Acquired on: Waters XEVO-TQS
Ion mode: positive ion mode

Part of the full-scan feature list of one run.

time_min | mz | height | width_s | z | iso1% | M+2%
0.83 | 180.663 | 1.3e7 | 12 | - | - | -
0.85 | 121.954 | 1.6e7 | 29 | - | - | -
0.85 | 402.291 | 1.5e7 | 451 | - | - | -
0.85 | 121.890 | 1.5e7 | 26 | - | - | -
0.85 | 833.138 | 1.4e7 | 381 | - | - | -
0.85 | 687.075 | 1.3e7 | 83 | - | - | -
0.85 | 686.563 | 1.3e7 | 158 | - | - | -
0.86 | 760.491 | 1.4e7 | 28 | - | - | -
0.86 | 90.775 | 1.3e7 | 46 | - | - | -
0.88 | 686.371 | 1.6e7 | 163 | - | - | -
0.88 | 832.754 | 1.6e7 | 196 | - | - | -
0.88 | 686.883 | 1.4e7 | 139 | - | - | -
0.88 | 833.202 | 1.4e7 | 293 | - | - | -
0.90 | 359.594 | 2.7e7 | 102 | - | - | -
0.92 | 121.762 | 1.4e7 | 26 | - | - | -
0.95 | 305.756 | 1.4e7 | 48 | - | - | -
0.97 | 122.211 | 1.4e7 | 29 | - | - | -
0.97 | 334.884 | 1.3e7 | 33 | - | - | -
0.97 | 460.543 | 1.3e7 | 51 | - | - | -
0.99 | 122.018 | 1.6e7 | 29 | - | - | -
0.99 | 833.714 | 1.4e7 | 180 | - | - | -
0.99 | 460.159 | 1.3e7 | 56 | - | - | -
1.01 | 460.287 | 1.4e7 | 180 | - | - | -
1.01 | 760.683 | 1.3e7 | 84 | - | - | -
1.02 | 122.146 | 1.7e7 | 28 | - | - | -
1.02 | 833.650 | 1.6e7 | 182 | - | - | -
1.02 | 834.034 | 1.3e7 | 219 | - | - | -
1.04 | 832.818 | 1.7e7 | 213 | - | - | -
1.04 | 834.098 | 1.5e7 | 158 | - | - | -
1.04 | 833.458 | 1.4e7 | 185 | - | - | -
1.04 | 833.906 | 1.4e7 | 375 | - | - | -
1.04 | 834.162 | 1.3e7 | 93 | - | - | -
1.04 | 757.355 | 1.3e7 | 20 | - | - | -
1.06 | 833.970 | 1.4e7 | 233 | - | - | -
1.06 | 833.842 | 1.4e7 | 224 | - | - | -
1.06 | 833.266 | 1.3e7 | 147 | - | - | -
1.08 | 833.522 | 1.7e7 | 181 | - | - | -
1.09 | 268.562 | 1.4e7 | 32 | - | - | -
1.13 | 831.538 | 1.6e7 | 207 | - | - | -
1.15 | 760.427 | 1.3e7 | 159 | - | - | -
1.22 | 833.394 | 1.4e7 | 184 | - | - | -
1.27 | 402.483 | 1.5e7 | 204 | - | - | -
1.45 | 833.586 | 1.4e7 | 216 | - | - | -
1.68 | 91.095 | 1.4e7 | 122 | - | - | -
1.71 | 180.983 | 2.4e7 | 69 | - | - | -
1.73 | 180.791 | 2.3e7 | 77 | - | - | -
1.73 | 180.599 | 1.8e7 | 78 | - | - | -
1.75 | 139.753 | 1.9e7 | 69 | - | - | -
1.75 | 180.535 | 1.4e7 | 53 | - | - | -
1.76 | 140.201 | 1.8e7 | 69 | - | - | -
1.82 | 180.919 | 2.4e7 | 92 | - | - | -
1.82 | 139.881 | 2.1e7 | 80 | - | - | -
1.82 | 139.945 | 2.1e7 | 78 | - | - | -
1.83 | 181.175 | 2.3e7 | 77 | - | - | -
1.83 | 181.303 | 1.9e7 | 72 | - | - | -
1.85 | 140.073 | 2.1e7 | 77 | - | - | -
1.85 | 139.817 | 1.9e7 | 72 | - | - | -
1.85 | 140.265 | 1.4e7 | 50 | - | - | -
1.89 | 139.625 | 1.8e7 | 64 | - | - | -
1.89 | 139.561 | 1.6e7 | 46 | - | - | -
1.91 | 181.047 | 2.3e7 | 76 | - | - | -
1.91 | 140.137 | 2.1e7 | 64 | - | - | -
1.92 | 139.689 | 1.7e7 | 64 | - | - | -
1.94 | 180.855 | 2.4e7 | 84 | - | - | -
1.99 | 181.111 | 2.9e7 | 68 | - | - | -
2.01 | 140.009 | 2.0e7 | 54 | - | - | -
2.05 | 180.727 | 2.1e7 | 92 | - | - | -
2.05 | 487.877 | 1.3e7 | 120 | - | - | -
2.08 | 180.663 | 2.0e7 | 78 | - | - | -
2.10 | 181.239 | 2.0e7 | 98 | - | - | -
2.31 | 683.362 | 1.3e7 | 139 | - | - | -
2.40 | 611.481 | 1.4e7 | 114 | - | - | -
2.43 | 536.269 | 1.3e7 | 90 | - | - | -
2.49 | 611.417 | 1.5e7 | 44 | - | - | -
2.49 | 535.565 | 1.3e7 | 74 | - | - | -
2.50 | 612.313 | 1.4e7 | 22 | - | - | -
2.56 | 609.433 | 1.8e7 | 141 | - | - | -
2.66 | 686.947 | 1.3e7 | 341 | - | - | -
2.73 | 799.023 | 1.3e7 | 48 | - | - | -
2.80 | 334.884 | 1.3e7 | 123 | - | - | -
4.07 | 181.175 | 4.4e7 | 101 | - | - | -
4.11 | 139.817 | 4.2e7 | 87 | - | - | -
4.11 | 180.599 | 3.2e7 | 101 | - | - | -
4.11 | 139.625 | 3.2e7 | 99 | - | - | -
4.15 | 181.367 | 1.8e7 | 94 | - | - | -
4.16 | 181.111 | 4.9e7 | 91 | - | - | -
4.16 | 140.009 | 4.3e7 | 94 | - | - | -
4.16 | 180.663 | 3.6e7 | 102 | - | - | -
4.16 | 140.265 | 3.2e7 | 91 | - | - | -
4.16 | 139.561 | 2.7e7 | 86 | - | - | -
4.22 | 140.201 | 4.2e7 | 83 | - | - | -
4.22 | 139.753 | 3.9e7 | 80 | - | - | -
4.22 | 181.239 | 3.9e7 | 110 | - | - | -
4.22 | 180.535 | 2.6e7 | 102 | - | - | -
4.23 | 181.047 | 4.5e7 | 112 | - | - | -
4.25 | 180.727 | 3.8e7 | 107 | - | - | -
4.25 | 180.471 | 1.3e7 | 58 | - | - | -
4.27 | 180.983 | 4.6e7 | 96 | - | - | -
4.27 | 180.791 | 4.3e7 | 101 | - | - | -
4.27 | 140.073 | 4.3e7 | 85 | - | - | -
4.27 | 139.689 | 3.7e7 | 85 | - | - | -
4.27 | 139.497 | 1.8e7 | 62 | - | - | -
4.27 | 140.329 | 1.7e7 | 86 | - | - | -
4.29 | 139.881 | 4.3e7 | 84 | - | - | -
4.29 | 139.945 | 4.2e7 | 94 | - | - | -
4.29 | 140.137 | 4.0e7 | 72 | - | - | -
4.30 | 181.303 | 3.1e7 | 95 | - | - | -
4.30 | 268.114 | 2.6e7 | 247 | - | - | -
4.32 | 180.919 | 4.5e7 | 101 | - | - | -
4.37 | 267.858 | 2.6e7 | 243 | - | - | -
4.37 | 267.794 | 2.4e7 | 213 | - | - | -
4.39 | 180.855 | 4.1e7 | 109 | - | - | -
4.39 | 268.050 | 2.8e7 | 244 | - | - | -
4.41 | 267.666 | 1.6e7 | 215 | - | - | -
4.45 | 267.474 | 1.3e7 | 79 | - | - | -
4.46 | 267.730 | 2.0e7 | 236 | - | - | -
4.46 | 269.842 | 1.6e7 | 229 | - | - | -
4.48 | 268.178 | 2.5e7 | 255 | - | - | -
4.48 | 269.778 | 1.6e7 | 206 | - | - | -
4.48 | 269.970 | 1.6e7 | 218 | - | - | -
4.48 | 270.098 | 1.6e7 | 217 | - | - | -
4.48 | 270.162 | 1.5e7 | 193 | - | - | -
4.48 | 269.650 | 1.4e7 | 200 | - | - | -
4.50 | 267.922 | 2.5e7 | 247 | - | - | -
4.50 | 267.538 | 1.3e7 | 142 | - | - | -
4.52 | 269.522 | 1.3e7 | 203 | - | - | -
4.53 | 267.602 | 1.4e7 | 205 | - | - | -
4.55 | 270.034 | 1.6e7 | 223 | - | - | -
4.57 | 269.906 | 1.6e7 | 221 | - | - | -
4.57 | 269.714 | 1.4e7 | 199 | - | - | -
4.59 | 145.067 | 1.3e7 | 93 | - | - | -
4.67 | 269.586 | 1.4e7 | 195 | - | - | -
5.33 | 798.575 | 1.5e7 | 237 | - | - | -
5.52 | 268.242 | 2.2e7 | 405 | - | - | -
5.54 | 267.986 | 2.5e7 | 246 | - | - | -
5.57 | 798.767 | 1.4e7 | 296 | - | - | -
5.61 | 610.201 | 1.3e7 | 151 | - | - | -
5.73 | 798.703 | 1.5e7 | 292 | - | - | -
5.79 | 686.499 | 1.3e7 | 155 | - | - | -
5.80 | 798.895 | 1.4e7 | 292 | - | - | -
5.82 | 799.151 | 1.5e7 | 249 | - | - | -
5.82 | 798.639 | 1.5e7 | 253 | - | - | -
5.82 | 799.087 | 1.4e7 | 247 | - | - | -
5.89 | 799.023 | 1.3e7 | 262 | - | - | -
5.91 | 759.019 | 3.1e7 | 190 | - | - | -
5.91 | 760.427 | 1.7e7 | 196 | - | - | -
5.93 | 798.511 | 1.4e7 | 260 | - | - | -
5.94 | 760.299 | 2.1e7 | 206 | - | - | -
6.03 | 831.474 | 1.3e7 | 148 | - | - | -
6.16 | 178.934 | 2.0e7 | 203 | - | - | -
6.21 | 798.959 | 1.5e7 | 244 | - | - | -
6.23 | 760.875 | 1.5e7 | 208 | - | - | -
6.26 | 760.939 | 1.5e7 | 213 | - | - | -
6.28 | 686.371 | 1.4e7 | 220 | - | - | -
6.30 | 759.275 | 2.4e7 | 201 | - | - | -
6.31 | 760.555 | 1.6e7 | 217 | - | - | -
6.33 | 609.625 | 1.3e7 | 144 | - | - | -
6.35 | 798.831 | 1.5e7 | 252 | - | - | -
6.35 | 178.550 | 1.4e7 | 24 | - | - | -
6.37 | 757.419 | 2.3e7 | 179 | - | - | -
6.37 | 761.131 | 1.4e7 | 164 | - | - | -
6.39 | 758.763 | 3.1e7 | 188 | - | - | -
6.39 | 758.571 | 3.0e7 | 194 | - | - | -
6.39 | 760.683 | 1.5e7 | 240 | - | - | -
6.39 | 757.355 | 1.4e7 | 203 | - | - | -
6.39 | 761.003 | 1.4e7 | 186 | - | - | -
6.40 | 759.211 | 2.5e7 | 184 | - | - | -
6.40 | 760.811 | 1.7e7 | 187 | - | - | -
6.40 | 761.195 | 1.4e7 | 125 | - | - | -
6.44 | 833.074 | 1.4e7 | 160 | - | - | -
6.47 | 179.254 | 1.9e7 | 207 | - | - | -
6.47 | 833.522 | 1.3e7 | 125 | - | - | -
6.49 | 759.915 | 2.7e7 | 183 | - | - | -
6.49 | 833.586 | 1.3e7 | 132 | - | - | -
6.51 | 178.678 | 1.7e7 | 217 | - | - | -
6.53 | 759.467 | 2.5e7 | 188 | - | - | -
6.53 | 760.235 | 2.2e7 | 165 | - | - | -
6.53 | 760.747 | 1.5e7 | 211 | - | - | -
6.54 | 759.339 | 2.5e7 | 170 | - | - | -
6.54 | 760.363 | 1.9e7 | 197 | - | - | -
6.56 | 178.614 | 1.6e7 | 215 | - | - | -
6.58 | 760.491 | 1.6e7 | 183 | - | - | -
6.58 | 760.619 | 1.5e7 | 193 | - | - | -
6.60 | 759.979 | 2.8e7 | 178 | - | - | -
6.61 | 834.034 | 1.6e7 | 107 | - | - | -
6.61 | 179.318 | 1.4e7 | 183 | - | - | -
6.61 | 683.362 | 1.4e7 | 129 | - | - | -
6.63 | 759.531 | 2.7e7 | 189 | - | - | -
6.63 | 178.806 | 2.0e7 | 192 | - | - | -
6.69 | 760.107 | 2.5e7 | 177 | - | - | -
6.69 | 513.737 | 1.5e7 | 22 | - | - | -
6.69 | 686.435 | 1.4e7 | 178 | - | - | -
6.72 | 759.851 | 2.7e7 | 197 | - | - | -
6.74 | 751.978 | 1.3e7 | 119 | - | - | -
6.76 | 178.998 | 2.2e7 | 205 | - | - | -
6.77 | 178.870 | 2.3e7 | 194 | - | - | -
6.81 | 178.742 | 1.9e7 | 198 | - | - | -
6.86 | 750.570 | 1.7e7 | 192 | - | - | -
6.86 | 761.067 | 1.5e7 | 186 | - | - | -
6.88 | 751.210 | 1.8e7 | 218 | - | - | -
